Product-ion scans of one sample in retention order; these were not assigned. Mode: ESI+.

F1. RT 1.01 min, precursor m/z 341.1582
341.1582 100
323.1472 18
209.1314 2

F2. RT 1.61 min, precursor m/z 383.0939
383.0941 100
310.8220 5

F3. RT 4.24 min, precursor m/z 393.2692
125.0963 100
107.0858 84
99.0442 80
393.2654 79
109.0650 75
123.0806 72
127.1119 72
93.0701 66
121.1015 66
163.1120 63

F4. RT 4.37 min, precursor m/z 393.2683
393.2644 100
125.0963 62
99.0442 58
109.0650 48
127.1118 47
205.1229 47
123.0805 47
107.0857 46
163.1119 43
93.0700 42

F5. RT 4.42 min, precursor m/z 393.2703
127.1119 100
123.0806 93
205.1226 91
125.0963 89
99.0442 87
107.0856 77
109.0650 77
163.1118 72
93.0701 68
135.0806 64

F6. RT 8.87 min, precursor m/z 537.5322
282.2797 100
281.2954 27
299.3059 11
537.5333 4
433.1877 2
514.5380 2

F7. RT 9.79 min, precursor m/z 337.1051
337.1044 100
218.8688 11
272.8690 11
246.8876 8
290.8781 8
119.9134 5

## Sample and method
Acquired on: Q Exactive
Run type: blank
Data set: Homechem LCMS data
